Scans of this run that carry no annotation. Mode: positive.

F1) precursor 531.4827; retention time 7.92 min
Dominant (30-100%) | 531.4834
Intermediate (5-30%) | 104.9561, 186.9701
Minor (0-5%) | 71.9381, 172.9545, 184.8608, 146.9702, 196.9671, 301.1995, 458.3873, 166.9780, 176.0386, 153.9552, 228.9669, 268.9815, 221.9551, 299.1054

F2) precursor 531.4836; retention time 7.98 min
Dominant (30-100%) | 531.4839
Intermediate (5-30%) | 104.9549, 186.9699
Minor (0-5%) | 184.8639, 196.9692, 268.9787, 123.0840, 172.9533, 176.0366, 529.4527, 458.3908, 228.9588, 90.9386

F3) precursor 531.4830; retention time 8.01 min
Dominant (30-100%) | 531.4813
Intermediate (5-30%) | 104.9550, 186.9700, 196.9704
Minor (0-5%) | 184.8651, 458.3933, 166.9790, 228.9642, 172.9534, 132.9547, 176.0372

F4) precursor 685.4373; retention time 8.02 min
Dominant (30-100%) | 685.4377
Minor (0-5%) | 519.2584, 186.9693, 520.2630, 104.9563

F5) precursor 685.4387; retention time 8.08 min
Dominant (30-100%) | 685.4376
Minor (0-5%) | 519.2585, 104.9548, 186.9715, 683.4212

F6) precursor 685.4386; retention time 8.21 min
Dominant (30-100%) | 685.4380

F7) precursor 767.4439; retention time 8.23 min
Dominant (30-100%) | 685.4375, 686.4402
Intermediate (5-30%) | 687.4454, 102.0905
Minor (0-5%) | 688.4496, 101.0320, 186.9699, 268.9801

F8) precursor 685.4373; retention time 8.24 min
Dominant (30-100%) | 685.4368

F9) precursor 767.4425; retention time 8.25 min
Dominant (30-100%) | 685.4365, 686.4396
Intermediate (5-30%) | 687.4432, 102.0901
Minor (0-5%) | 688.4478, 703.4418, 101.0333, 704.4449

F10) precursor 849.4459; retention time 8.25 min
Dominant (30-100%) | 685.4368, 686.4399
Intermediate (5-30%) | 687.4440
Minor (0-5%) | 186.9700, 104.9550, 688.4474, 726.4634, 703.4457

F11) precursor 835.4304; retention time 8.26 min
Dominant (30-100%) | 685.4366, 686.4410
Intermediate (5-30%) | 687.4413
Minor (0-5%) | 173.0514, 688.4448, 172.9526, 703.4542, 176.0378, 104.9541, 175.0104, 176.9878

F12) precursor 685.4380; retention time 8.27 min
Dominant (30-100%) | 685.4379

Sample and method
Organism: Paenibacillus
Mass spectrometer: impact HD
Preparation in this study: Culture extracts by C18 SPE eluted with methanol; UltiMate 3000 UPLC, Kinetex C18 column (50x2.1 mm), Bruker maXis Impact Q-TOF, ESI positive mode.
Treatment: coffee extract
Material: bacterial culture extract
Medium: BHI
Time: 96 h
Title: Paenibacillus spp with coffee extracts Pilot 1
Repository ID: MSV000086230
